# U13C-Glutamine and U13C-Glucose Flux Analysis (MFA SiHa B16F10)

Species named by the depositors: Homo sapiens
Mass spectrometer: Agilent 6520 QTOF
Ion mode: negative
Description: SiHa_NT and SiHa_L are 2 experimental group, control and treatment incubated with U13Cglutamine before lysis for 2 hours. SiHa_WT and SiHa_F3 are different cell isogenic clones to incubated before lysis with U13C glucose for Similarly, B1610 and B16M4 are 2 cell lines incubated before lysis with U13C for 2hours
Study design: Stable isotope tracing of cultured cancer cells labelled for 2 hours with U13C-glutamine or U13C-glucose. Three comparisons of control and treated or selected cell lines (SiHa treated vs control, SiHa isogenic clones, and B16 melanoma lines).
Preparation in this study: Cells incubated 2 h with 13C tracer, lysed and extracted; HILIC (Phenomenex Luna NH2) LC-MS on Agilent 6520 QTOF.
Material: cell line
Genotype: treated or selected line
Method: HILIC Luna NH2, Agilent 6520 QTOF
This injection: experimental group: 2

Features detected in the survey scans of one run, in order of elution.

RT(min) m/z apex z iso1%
28.42 259.922 2.3e3 - -
28.42 448.987 1.4e3 - -
28.44 596.811 1.3e3 - -
28.44 356.000 1.1e3 - -
28.45 288.910 2.5e3 - -
28.45 494.949 1.6e3 - -
28.45 537.807 1.1e3 - -
28.45 585.341 1.0e3 - -
28.45 431.837 1.0e3 - -
28.47 478.839 1.3e3 - -
28.47 318.146 1.2e3 - -
28.49 330.993 1.7e3 - -
28.49 682.789 1.1e3 - -
28.49 360.937 1.1e3 - -
28.49 364.891 1.1e3 - -
28.50 637.785 1.1e3 - -
28.54 194.930 2.6e3 - -
28.54 293.175 1.2e3 - -
28.55 176.931 1.3e3 - -
28.55 277.124 1.0e3 - -
28.55 369.242 9.9e2 - -
28.57 501.839 1.8e3 - -
28.57 573.187 1.3e3 1 52
28.57 295.158 1.0e3 - -
28.59 413.857 2.8e3 - -
28.59 291.096 1.1e3 - -
28.60 393.290 2.7e3 - -
28.60 407.263 1.3e3 - -
28.60 788.543 1.2e3 - -
28.60 444.964 1.1e3 - -
28.62 210.928 3.0e3 - -
28.62 553.193 1.8e3 1 46
28.62 461.291 1.1e3 - -
28.62 595.784 1.1e3 - -
28.64 367.243 2.8e3 - -
28.64 177.039 2.6e3 - -
28.64 233.044 1.5e3 - -
28.64 379.909 1.2e3 - -
28.65 196.904 1.9e3 - -
28.65 297.032 1.1e3 - -
28.65 270.935 1.1e3 - -
28.67 265.004 1.8e3 - -
28.67 475.297 1.1e3 - -
28.67 489.297 1.0e3 - -
28.69 176.932 1.1e3 - -
28.70 639.780 1.2e3 - -
28.72 267.146 1.4e3 - -
28.74 461.284 1.1e3 - -
28.74 459.297 9.8e2 - -
28.75 602.237 1.4e3 - -
28.75 407.261 1.2e3 - -
28.77 120.034 1.2e3 - -
28.77 379.908 1.1e3 - -
28.79 330.991 1.6e3 - -
28.79 261.125 1.1e3 - -
28.79 254.911 1.0e3 - -
28.80 361.190 1.3e3 - -
28.80 168.965 1.2e3 - -
28.80 209.064 1.0e3 - -
28.82 660.201 1.7e3 1 57
28.82 318.148 1.3e3 - -
28.82 538.945 1.2e3 - -
28.84 194.927 2.5e3 - -
28.84 763.172 1.4e3 - -
28.84 293.176 1.1e3 - -
28.87 247.044 1.9e3 - -
28.87 407.265 1.4e3 - -
28.87 168.968 1.2e3 - -
28.89 196.906 1.6e3 - -
28.90 659.198 3.2e3 - -
28.94 380.906 2.5e3 - -
28.94 196.994 1.5e3 - -
28.94 254.906 1.1e3 - -
28.94 270.880 1.1e3 - -
28.95 793.307 1.2e3 - -
28.97 261.127 1.1e3 - -
28.99 413.871 2.6e3 - -
29.00 400.860 1.1e3 - -
29.00 176.929 1.1e3 - -
29.02 330.291 1.6e3 - -
29.02 319.887 1.1e3 - -
29.02 150.935 1.0e3 - -
29.04 460.968 1.0e3 - -
29.05 312.904 2.4e3 - -
29.07 192.904 1.2e3 - -
29.09 272.102 1.1e3 - -
29.10 209.067 1.4e3 - -
29.12 285.048 2.4e3 - -
29.12 325.031 1.1e3 - -
29.14 719.216 1.0e3 - -
29.17 413.858 2.1e3 - -
29.17 345.013 1.3e3 - -
29.17 143.108 1.1e3 - -
29.17 286.101 1.1e3 - -
29.19 120.037 1.6e3 - -
29.19 439.113 1.3e3 - -
29.20 263.099 1.1e3 - -
29.20 176.933 1.1e3 - -
29.22 465.143 1.6e3 - -
29.24 473.288 1.0e3 - -
29.25 247.043 1.9e3 - -
29.27 247.046 1.7e3 - -
29.27 919.522 1.2e3 - -
29.29 459.829 1.0e3 - -
29.30 266.151 2.3e3 - -
29.30 325.026 1.1e3 - -
29.32 355.998 1.3e3 - -
29.32 297.029 1.1e3 - -
29.34 413.860 2.3e3 - -
29.34 260.921 1.2e3 - -
29.35 997.497 1.0e3 - -
29.37 885.550 2.6e3 1 53
29.37 288.909 2.2e3 - -
29.37 291.101 1.4e3 - -
29.37 430.972 1.0e3 - -
29.39 416.268 1.2e3 - -
29.40 918.520 2.0e3 - -
29.40 413.874 1.7e3 - -
29.40 380.976 1.0e3 - -
29.44 233.045 1.5e3 - -
29.44 196.995 1.2e3 - -
29.44 673.250 1.1e3 - -
29.47 311.903 1.5e3 - -
29.47 319.891 1.1e3 - -
29.47 176.929 1.1e3 - -
29.49 746.560 2.6e3 - -
29.49 264.009 2.3e3 - -
29.49 120.033 1.2e3 - -
29.50 196.906 1.4e3 - -
29.50 354.854 1.2e3 - -
29.54 996.497 1.6e3 - -
29.55 194.932 2.8e3 - -
29.55 380.974 1.1e3 - -
29.57 249.026 1.4e3 - -
29.57 176.933 1.1e3 - -
29.62 553.819 1.1e3 - -
29.64 747.559 1.4e3 - -
29.64 439.112 1.0e3 - -
29.67 330.291 2.3e3 - -
29.69 416.268 1.0e3 - -
29.70 265.004 1.5e3 - -
29.70 437.970 1.0e3 - -
29.70 847.643 1.0e3 - -
29.72 325.029 1.4e3 - -
29.72 275.878 9.8e2 - -
29.74 770.569 1.4e3 - -
29.75 194.904 1.9e3 - -
29.75 494.946 1.6e3 - -
29.79 847.633 1.4e3 - -
29.79 155.060 1.1e3 - -
29.80 263.098 1.2e3 - -
29.80 293.173 1.0e3 - -
29.82 355.999 1.2e3 - -
29.85 406.158 2.1e3 - -
29.90 247.044 2.3e3 - -
29.95 196.905 1.1e3 - -
29.97 285.047 2.6e3 - -
29.99 176.932 9.9e2 - -
30.02 194.938 2.1e3 - -
30.04 726.579 1.7e3 - -
30.05 788.544 1.3e3 1 54
30.07 793.309 3.1e3 - -
30.07 209.068 1.2e3 - -
30.09 265.005 1.4e3 - -
30.09 870.621 1.3e3 - -
30.09 407.158 1.1e3 - -
30.10 779.577 1.3e3 1 54
30.10 209.066 1.1e3 - -
30.12 413.862 1.5e3 - -
30.14 254.907 9.8e2 - -
30.17 874.670 1.7e3 - -
30.19 247.044 2.3e3 - -
30.19 196.994 1.2e3 - -
30.19 829.285 1.1e3 1 68
30.20 233.045 1.4e3 - -
30.20 477.839 1.3e3 - -
30.20 358.879 1.1e3 - -
30.22 465.154 1.5e3 - -
30.22 851.619 1.1e3 - -
30.24 444.964 1.2e3 - -
30.25 778.574 2.1e3 - -
30.27 873.673 3.0e3 - -
30.27 794.311 2.1e3 1 57
30.27 291.100 1.2e3 - -
30.29 339.895 1.3e3 - -
30.32 983.000 2.1e3 - -
30.32 823.593 2.1e3 - -
30.32 168.964 1.2e3 - -
30.37 821.605 2.0e3 - -
30.39 872.681 1.9e3 - -
30.39 345.014 1.1e3 - -
30.39 354.857 1.0e3 - -
30.39 297.027 1.0e3 - -
30.40 409.242 1.5e3 - -
30.42 120.037 1.5e3 - -
30.42 306.074 1.0e3 - -
30.44 413.866 1.3e3 - -
30.45 443.131 1.2e3 - -
30.45 168.965 1.1e3 - -
30.50 871.686 2.9e3 - -
